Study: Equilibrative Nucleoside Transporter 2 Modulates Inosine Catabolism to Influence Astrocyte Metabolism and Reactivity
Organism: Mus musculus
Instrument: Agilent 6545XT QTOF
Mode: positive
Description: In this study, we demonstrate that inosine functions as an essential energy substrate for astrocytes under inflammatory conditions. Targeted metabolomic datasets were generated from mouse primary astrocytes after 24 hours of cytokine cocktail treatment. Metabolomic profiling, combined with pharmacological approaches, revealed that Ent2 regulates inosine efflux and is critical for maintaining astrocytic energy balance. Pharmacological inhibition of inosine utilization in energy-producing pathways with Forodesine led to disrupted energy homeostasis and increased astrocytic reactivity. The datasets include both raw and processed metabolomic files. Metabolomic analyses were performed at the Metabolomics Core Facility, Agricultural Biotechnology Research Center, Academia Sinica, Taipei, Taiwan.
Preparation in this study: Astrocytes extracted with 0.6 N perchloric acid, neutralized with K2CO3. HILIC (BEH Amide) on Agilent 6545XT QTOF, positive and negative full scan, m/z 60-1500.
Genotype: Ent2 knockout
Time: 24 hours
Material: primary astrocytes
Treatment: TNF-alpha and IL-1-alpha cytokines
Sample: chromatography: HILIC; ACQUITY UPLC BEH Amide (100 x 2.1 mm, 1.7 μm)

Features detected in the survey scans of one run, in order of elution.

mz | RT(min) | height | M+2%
202.180 | 2.20 | 7.3e2 | -
210.050 | 2.20 | 5.6e2 | -
121.065 | 2.20 | 4.3e2 | -
413.265 | 2.20 | 3.8e2 | -
250.987 | 2.20 | 3.6e2 | -
107.049 | 2.21 | 1.4e3 | -
110.035 | 2.21 | 1.3e3 | -
96.922 | 2.21 | 8.0e2 | -
179.079 | 2.21 | 7.8e2 | -
157.043 | 2.21 | 7.5e2 | -
89.042 | 2.21 | 6.2e2 | -
115.076 | 2.21 | 5.2e2 | -
243.041 | 2.21 | 5.2e2 | -
98.006 | 2.21 | 5.1e2 | -
139.032 | 2.21 | 4.5e2 | -
109.101 | 2.21 | 6.1e2 | -
112.076 | 2.21 | 5.0e2 | -
135.030 | 2.22 | 1.6e3 | -
131.049 | 2.22 | 1.1e3 | -
79.054 | 2.23 | 1.1e3 | -
133.086 | 2.23 | 4.3e2 | -
154.086 | 2.23 | 3.3e2 | -
147.988 | 2.24 | 1.5e3 | -
122.096 | 2.24 | 6.6e2 | -
447.344 | 2.24 | 3.8e2 | -
167.070 | 2.24 | 3.3e2 | -
149.060 | 2.24 | 3.1e2 | -
142.086 | 2.24 | 3.0e2 | -
132.080 | 2.25 | 1.4e3 | -
168.065 | 2.25 | 1.3e3 | -
205.097 | 2.25 | 7.1e2 | -
272.089 | 2.25 | 6.7e2 | -
297.154 | 2.25 | 6.6e2 | -
118.066 | 2.25 | 4.6e2 | -
142.065 | 2.25 | 4.2e2 | -
372.008 | 2.25 | 3.6e2 | -
303.010 | 2.25 | 3.5e2 | -
228.193 | 2.25 | 3.3e2 | -
112.094 | 2.25 | 3.3e2 | -
117.023 | 2.25 | 3.0e2 | -
326.091 | 2.26 | 9.0e2 | -
195.138 | 2.26 | 4.2e2 | -
258.054 | 2.26 | 3.9e2 | -
235.020 | 2.26 | 3.6e2 | -
449.359 | 2.26 | 3.2e2 | -
135.081 | 2.26 | 3.0e2 | -
95.060 | 2.26 | 1.3e3 | -
247.074 | 2.26 | 1.1e3 | -
146.060 | 2.26 | 1.1e3 | -
253.075 | 2.26 | 1.0e3 | -
227.094 | 2.26 | 5.6e2 | -
288.289 | 2.26 | 5.1e2 | -
156.077 | 2.26 | 4.9e2 | -
142.122 | 2.26 | 4.3e2 | -
196.054 | 2.26 | 4.1e2 | -
114.893 | 2.26 | 3.9e2 | -
117.058 | 2.26 | 3.8e2 | -
158.084 | 2.26 | 3.4e2 | -
112.895 | 2.27 | 8.0e2 | -
139.051 | 2.27 | 6.5e2 | -
121.040 | 2.27 | 4.6e2 | -
114.092 | 2.27 | 3.3e2 | -
240.043 | 2.28 | 8.4e2 | -
111.080 | 2.28 | 7.2e2 | -
129.102 | 2.28 | 5.0e2 | -
88.040 | 2.28 | 3.7e2 | -
225.081 | 2.28 | 2.8e2 | -
99.044 | 2.29 | 7.1e2 | -
139.075 | 2.29 | 6.7e2 | -
159.028 | 2.29 | 6.2e2 | -
421.328 | 2.29 | 6.1e2 | -
180.102 | 2.29 | 4.9e2 | -
94.065 | 2.29 | 4.8e2 | -
111.055 | 2.29 | 4.3e2 | -
323.145 | 2.29 | 3.8e2 | -
243.132 | 2.29 | 2.6e2 | -
174.038 | 2.30 | 1.2e3 | -
223.977 | 2.30 | 1.0e3 | -
81.070 | 2.30 | 9.8e2 | -
74.096 | 2.30 | 3.9e2 | -
81.913 | 2.30 | 3.7e2 | -
170.082 | 2.30 | 3.1e2 | -
179.106 | 2.30 | 2.7e2 | -
251.982 | 2.31 | 5.3e2 | -
119.087 | 2.31 | 4.5e2 | -
292.073 | 2.31 | 3.4e2 | -
242.127 | 2.31 | 1.2e3 | -
136.075 | 2.31 | 4.2e2 | -
150.111 | 2.31 | 3.0e2 | -
337.141 | 2.31 | 3.0e2 | -
225.206 | 2.31 | 2.5e2 | -
355.117 | 2.32 | 1.4e3 | -
87.100 | 2.32 | 1.1e3 | -
253.128 | 2.32 | 6.5e2 | -
169.086 | 2.32 | 6.4e2 | -
83.085 | 2.32 | 4.0e2 | -
275.110 | 2.32 | 3.8e2 | -
82.914 | 2.32 | 3.1e2 | -
358.136 | 2.33 | 7.1e2 | -
393.286 | 2.33 | 3.5e2 | -
